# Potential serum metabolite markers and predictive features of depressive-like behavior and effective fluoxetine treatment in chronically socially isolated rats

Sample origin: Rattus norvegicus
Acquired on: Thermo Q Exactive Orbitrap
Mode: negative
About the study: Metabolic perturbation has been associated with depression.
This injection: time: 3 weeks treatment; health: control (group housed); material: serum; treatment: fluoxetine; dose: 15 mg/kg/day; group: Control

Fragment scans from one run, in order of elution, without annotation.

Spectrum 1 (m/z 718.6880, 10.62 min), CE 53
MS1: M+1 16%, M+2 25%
# high, above 50% of base peak
128.961
# mid, 10-50%
296.881 / 380.843 / 382.844 / 464.809 / 466.802 / 619.323

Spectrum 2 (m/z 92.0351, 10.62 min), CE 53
# high, above 50% of base peak
92.035
# low, below 10%
53.532 / 69.363

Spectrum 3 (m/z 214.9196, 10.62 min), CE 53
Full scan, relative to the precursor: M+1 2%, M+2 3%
# high, above 50% of base peak
53.693 / 130.959 / 148.076 / 161.779

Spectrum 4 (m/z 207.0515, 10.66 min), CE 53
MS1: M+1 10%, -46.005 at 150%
# high, above 50% of base peak
91.974
# mid, 10-50%
78.886 / 103.041 / 118.026 / 156.977

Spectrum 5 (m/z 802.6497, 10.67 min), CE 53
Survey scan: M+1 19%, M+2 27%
# high, above 50% of base peak
128.961
# mid, 10-50%
245.224 / 284.714 / 317.987 / 363.327 / 381.921 / 397.280 / 453.759 / 466.802 / 548.769 / 550.766 / 634.730 / 725.895 / 800.099

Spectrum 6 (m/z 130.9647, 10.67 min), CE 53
# high, above 50% of base peak
66.055 / 71.099 / 85.067 / 91.971 / 91.977

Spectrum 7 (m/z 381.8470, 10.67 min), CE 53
# high, above 50% of base peak
91.975
# mid, 10-50%
53.690 / 82.412 / 83.700 / 101.053 / 129.965 / 159.546

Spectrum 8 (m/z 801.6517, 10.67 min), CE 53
# high, above 50% of base peak
128.961
# mid, 10-50%
65.233 / 91.973 / 126.490 / 128.365 / 250.787

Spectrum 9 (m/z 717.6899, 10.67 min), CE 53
# high, above 50% of base peak
91.975 / 128.961 / 497.490 / 549.769
# mid, 10-50%
50.996 / 62.035 / 328.103

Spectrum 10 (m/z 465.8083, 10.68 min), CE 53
# high, above 50% of base peak
91.974
# mid, 10-50%
53.472 / 81.494 / 86.505 / 173.709 / 176.852 / 186.299 / 206.927 / 227.691

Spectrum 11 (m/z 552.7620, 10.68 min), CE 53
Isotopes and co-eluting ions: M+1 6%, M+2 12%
# high, above 50% of base peak
91.976
# mid, 10-50%
74.383 / 77.391 / 91.971 / 92.298 / 100.728 / 173.319 / 201.723 / 382.842

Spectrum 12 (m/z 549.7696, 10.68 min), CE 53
# high, above 50% of base peak
91.974
# mid, 10-50%
55.075 / 128.959 / 178.013 / 205.196

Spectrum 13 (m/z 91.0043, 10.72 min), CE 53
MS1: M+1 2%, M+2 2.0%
# high, above 50% of base peak
56.328 / 76.849 / 86.442

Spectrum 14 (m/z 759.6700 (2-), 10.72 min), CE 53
# high, above 50% of base peak
116.268 / 128.961 / 133.325 / 170.384 / 187.925 / 194.972 / 1046.289 / 1261.042

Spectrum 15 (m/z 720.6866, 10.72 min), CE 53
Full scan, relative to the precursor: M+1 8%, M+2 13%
# high, above 50% of base peak
128.961 / 429.400
# mid, 10-50%
55.709 / 65.180 / 71.148 / 98.331 / 107.457 / 188.352

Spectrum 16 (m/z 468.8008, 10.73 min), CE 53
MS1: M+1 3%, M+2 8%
# high, above 50% of base peak
91.973
# mid, 10-50%
55.282 / 62.338 / 76.122 / 79.986 / 80.562 / 105.513 / 116.197 / 147.140 / 154.563 / 390.525

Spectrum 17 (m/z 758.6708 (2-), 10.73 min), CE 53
# high, above 50% of base peak
147.916 / 176.285 / 204.307 / 368.128 / 372.999 / 508.401 / 533.968 / 932.416 / 1430.049 / 1469.527

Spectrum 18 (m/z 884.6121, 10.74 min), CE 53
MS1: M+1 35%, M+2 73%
# high, above 50% of base peak
128.961
# mid, 10-50%
71.040 / 91.973 / 464.808 / 503.355 / 548.766 / 632.730 / 765.939

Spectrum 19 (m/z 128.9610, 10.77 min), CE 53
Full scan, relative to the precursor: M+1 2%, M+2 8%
# high, above 50% of base peak
52.023 / 55.872 / 83.414 / 92.066 / 101.407

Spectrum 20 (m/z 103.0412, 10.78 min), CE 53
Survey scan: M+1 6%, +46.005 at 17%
# high, above 50% of base peak
59.014 / 73.030 / 103.041
# mid, 10-50%
57.035

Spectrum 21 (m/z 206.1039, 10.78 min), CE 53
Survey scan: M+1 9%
# high, above 50% of base peak
68.727 / 76.148 / 79.556 / 85.925 / 119.336 / 163.084 / 176.974

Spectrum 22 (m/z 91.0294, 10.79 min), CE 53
# high, above 50% of base peak
91.029
# mid, 10-50%
75.405

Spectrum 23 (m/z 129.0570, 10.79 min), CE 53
# high, above 50% of base peak
53.963 / 55.007 / 91.974 / 105.846 / 109.917 / 118.870

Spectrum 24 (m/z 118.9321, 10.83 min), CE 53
# high, above 50% of base peak
59.014 / 62.772 / 69.351 / 73.930 / 78.338 / 84.127

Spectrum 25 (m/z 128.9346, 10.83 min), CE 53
# high, above 50% of base peak
50.265 / 59.713 / 62.139 / 84.944 / 88.104

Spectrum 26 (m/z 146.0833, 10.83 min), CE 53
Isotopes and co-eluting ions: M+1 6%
# high, above 50% of base peak
59.014
# mid, 10-50%
91.974 / 146.084
# low, below 10%
50.081 / 120.045

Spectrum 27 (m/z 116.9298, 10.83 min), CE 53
# high, above 50% of base peak
52.750 / 73.030 / 78.837 / 99.927 / 105.565 / 116.930

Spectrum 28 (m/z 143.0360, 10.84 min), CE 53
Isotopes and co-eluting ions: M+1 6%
# high, above 50% of base peak
53.212 / 54.315 / 56.156 / 62.966 / 70.168 / 79.945 / 81.697 / 84.473 / 90.807

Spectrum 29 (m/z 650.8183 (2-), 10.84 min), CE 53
# high, above 50% of base peak
91.975 / 650.817
# mid, 10-50%
90.077 / 104.241 / 180.590 / 238.938 / 509.564 / 521.946 / 545.534

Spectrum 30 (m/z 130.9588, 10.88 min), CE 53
# high, above 50% of base peak
52.077 / 82.059 / 85.030 / 91.976

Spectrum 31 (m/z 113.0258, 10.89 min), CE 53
# high, above 50% of base peak
68.996 / 85.030
# mid, 10-50%
55.019 / 57.034 / 113.025

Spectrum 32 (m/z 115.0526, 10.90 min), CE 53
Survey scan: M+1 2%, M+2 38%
# high, above 50% of base peak
97.041 / 115.053
# mid, 10-50%
59.081 / 59.898

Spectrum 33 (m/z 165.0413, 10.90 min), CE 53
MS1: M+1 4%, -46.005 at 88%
# high, above 50% of base peak
75.009 / 165.041
# mid, 10-50%
59.014 / 85.894

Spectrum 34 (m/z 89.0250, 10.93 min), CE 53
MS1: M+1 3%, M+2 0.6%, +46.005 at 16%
# high, above 50% of base peak
89.025
# low, below 10%
71.014 / 87.009

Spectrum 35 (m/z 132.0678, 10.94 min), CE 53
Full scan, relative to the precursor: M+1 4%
# high, above 50% of base peak
55.868 / 112.042 / 132.068
# mid, 10-50%
51.070 / 63.375

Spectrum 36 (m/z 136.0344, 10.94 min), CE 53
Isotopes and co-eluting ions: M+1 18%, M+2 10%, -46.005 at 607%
# high, above 50% of base peak
75.009 / 76.012 / 136.034
# mid, 10-50%
72.993 / 81.042

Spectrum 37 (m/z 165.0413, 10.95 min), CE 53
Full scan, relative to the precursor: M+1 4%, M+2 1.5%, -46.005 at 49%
# high, above 50% of base peak
79.958 / 124.009
# mid, 10-50%
66.010
# low, below 10%
80.966

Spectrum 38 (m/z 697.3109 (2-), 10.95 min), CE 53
# high, above 50% of base peak
697.314
# mid, 10-50%
173.757 / 226.588 / 466.315 / 1139.583
# low, below 10%
153.629

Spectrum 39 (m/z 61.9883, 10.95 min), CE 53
# high, above 50% of base peak
61.988

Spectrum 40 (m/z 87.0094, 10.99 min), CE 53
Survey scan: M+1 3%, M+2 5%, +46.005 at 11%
# high, above 50% of base peak
87.009
# mid, 10-50%
61.085 / 68.203
# low, below 10%
61.612 / 75.697

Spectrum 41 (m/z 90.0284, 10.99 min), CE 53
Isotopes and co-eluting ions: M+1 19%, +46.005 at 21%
# high, above 50% of base peak
90.029
# low, below 10%
66.472

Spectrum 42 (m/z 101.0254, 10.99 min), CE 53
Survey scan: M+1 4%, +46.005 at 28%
# high, above 50% of base peak
59.014 / 73.030 / 91.972 / 91.978 / 101.026
# mid, 10-50%
53.074 / 88.026

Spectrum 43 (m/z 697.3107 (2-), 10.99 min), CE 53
# high, above 50% of base peak
697.311
# mid, 10-50%
100.052 / 109.018 / 112.053 / 113.037 / 117.328 / 125.037 / 126.417 / 127.053 / 161.334 / 243.554 / 267.350 / 279.421 / 292.416 / 312.133 / 394.288 / 888.742

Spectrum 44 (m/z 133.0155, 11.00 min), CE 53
# high, above 50% of base peak
71.014 / 115.005
# mid, 10-50%
57.927 / 72.993 / 133.015

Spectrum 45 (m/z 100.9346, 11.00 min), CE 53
# high, above 50% of base peak
59.014 / 73.030
# mid, 10-50%
58.921 / 97.111

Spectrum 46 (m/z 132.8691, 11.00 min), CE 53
# high, above 50% of base peak
132.869
# mid, 10-50%
115.005
# low, below 10%
71.014 / 91.972 / 96.093 / 108.067

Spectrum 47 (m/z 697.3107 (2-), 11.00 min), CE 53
# high, above 50% of base peak
130.063 / 256.962 / 896.973 / 987.158 / 1317.232
# mid, 10-50%
137.892 / 264.839

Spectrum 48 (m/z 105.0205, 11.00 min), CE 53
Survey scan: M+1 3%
# high, above 50% of base peak
105.021
# mid, 10-50%
53.998 / 59.014 / 72.993 / 75.009

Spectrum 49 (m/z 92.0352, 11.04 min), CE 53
# high, above 50% of base peak
92.035
# low, below 10%
50.247 / 73.226 / 80.396 / 82.852

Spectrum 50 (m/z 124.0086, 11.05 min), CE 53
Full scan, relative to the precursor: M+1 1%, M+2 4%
# high, above 50% of base peak
79.958 / 124.009
# low, below 10%
73.980 / 99.947

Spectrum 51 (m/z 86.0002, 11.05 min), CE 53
# high, above 50% of base peak
86.000
# mid, 10-50%
58.201 / 59.130 / 60.264 / 60.982 / 61.526 / 69.792

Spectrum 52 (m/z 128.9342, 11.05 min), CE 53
# high, above 50% of base peak
84.944
# mid, 10-50%
61.216 / 61.672 / 65.260 / 70.202

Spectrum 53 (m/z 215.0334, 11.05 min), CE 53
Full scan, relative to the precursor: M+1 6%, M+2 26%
# high, above 50% of base peak
60.070 / 79.078 / 83.700 / 87.894 / 89.181 / 94.219

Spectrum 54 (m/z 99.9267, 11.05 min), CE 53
# high, above 50% of base peak
51.808 / 61.407 / 63.455 / 92.243

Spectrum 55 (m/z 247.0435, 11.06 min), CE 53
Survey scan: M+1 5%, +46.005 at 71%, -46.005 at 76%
# high, above 50% of base peak
75.009 / 135.031
# mid, 10-50%
56.920 / 57.052 / 129.935 / 135.944 / 145.882

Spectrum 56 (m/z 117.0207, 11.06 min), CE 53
# high, above 50% of base peak
59.013 / 98.953 / 99.927
# mid, 10-50%
71.050

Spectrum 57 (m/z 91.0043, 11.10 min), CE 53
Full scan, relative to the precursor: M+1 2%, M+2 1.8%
# high, above 50% of base peak
53.227 / 60.939 / 66.324 / 72.398 / 84.797

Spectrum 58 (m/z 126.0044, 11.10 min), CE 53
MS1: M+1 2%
# high, above 50% of base peak
81.954
# mid, 10-50%
81.961 / 126.005

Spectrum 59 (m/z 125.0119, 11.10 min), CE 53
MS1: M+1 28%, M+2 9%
# high, above 50% of base peak
79.958
# mid, 10-50%
80.957 / 125.013
# low, below 10%
80.962 / 80.991 / 91.975 / 112.962

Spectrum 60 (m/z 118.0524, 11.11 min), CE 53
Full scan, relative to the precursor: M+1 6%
# high, above 50% of base peak
72.009 / 74.025
# mid, 10-50%
82.040 / 97.013 / 118.052

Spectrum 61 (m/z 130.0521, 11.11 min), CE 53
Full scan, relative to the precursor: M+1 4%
# high, above 50% of base peak
130.052
# mid, 10-50%
88.041 / 128.037
# low, below 10%
67.015 / 110.095

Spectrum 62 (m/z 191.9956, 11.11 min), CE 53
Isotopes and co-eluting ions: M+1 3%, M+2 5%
# high, above 50% of base peak
79.958 / 124.009
# low, below 10%
53.903 / 91.068 / 91.976 / 153.132

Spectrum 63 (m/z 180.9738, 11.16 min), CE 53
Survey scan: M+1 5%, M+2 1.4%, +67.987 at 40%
# high, above 50% of base peak
51.326 / 54.437 / 62.239 / 124.602

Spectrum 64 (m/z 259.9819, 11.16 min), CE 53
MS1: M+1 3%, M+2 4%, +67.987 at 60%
# high, above 50% of base peak
79.958 / 124.009
# mid, 10-50%
191.996
# low, below 10%
97.915

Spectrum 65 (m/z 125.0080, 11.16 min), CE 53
# high, above 50% of base peak
79.958
# mid, 10-50%
80.957 / 125.012
# low, below 10%
80.962

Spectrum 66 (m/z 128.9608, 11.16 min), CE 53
# high, above 50% of base peak
75.989 / 84.944 / 91.977 / 94.081

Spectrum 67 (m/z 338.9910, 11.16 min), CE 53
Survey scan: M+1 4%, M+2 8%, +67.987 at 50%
# high, above 50% of base peak
79.958 / 124.009
# mid, 10-50%
271.004
# low, below 10%
191.996

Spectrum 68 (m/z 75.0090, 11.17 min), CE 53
# high, above 50% of base peak
75.009

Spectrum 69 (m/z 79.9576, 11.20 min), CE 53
# high, above 50% of base peak
79.958
# low, below 10%
51.391 / 54.782 / 64.106 / 68.721 / 74.537

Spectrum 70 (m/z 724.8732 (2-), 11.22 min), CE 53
# high, above 50% of base peak
112.987
# mid, 10-50%
452.923 / 520.910 / 588.898 / 656.886
# low, below 10%
180.974 / 248.960 / 316.948 / 384.935 / 724.875 / 792.864 / 860.851 / 928.839 / 996.819

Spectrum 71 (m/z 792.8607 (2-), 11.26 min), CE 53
# high, above 50% of base peak
112.987 / 656.886
# mid, 10-50%
384.936 / 452.923 / 520.910 / 588.899 / 724.875 / 792.862
# low, below 10%
180.974 / 248.961 / 316.948 / 588.802 / 860.845 / 928.841 / 996.828 / 1064.820 / 1132.810 / 1200.782

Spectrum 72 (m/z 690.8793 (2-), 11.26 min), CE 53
# high, above 50% of base peak
112.987
# mid, 10-50%
248.961 / 316.950 / 520.911 / 588.897 / 724.877
# low, below 10%
180.974 / 225.140 / 368.777 / 384.933 / 452.926 / 463.619 / 656.885 / 792.860 / 860.850 / 928.841 / 1225.426 / 1357.169

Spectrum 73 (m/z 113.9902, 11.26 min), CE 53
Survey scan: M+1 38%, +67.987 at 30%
# high, above 50% of base peak
91.977
# mid, 10-50%
50.816 / 51.095 / 57.850 / 98.310 / 101.085

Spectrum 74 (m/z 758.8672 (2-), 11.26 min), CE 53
# high, above 50% of base peak
112.987
# mid, 10-50%
180.974 / 248.961 / 316.947 / 520.911 / 792.860 / 928.835
# low, below 10%
384.935 / 452.922 / 588.898 / 656.892 / 719.098 / 724.875 / 860.849 / 996.821 / 1064.814 / 1132.797 / 1200.792
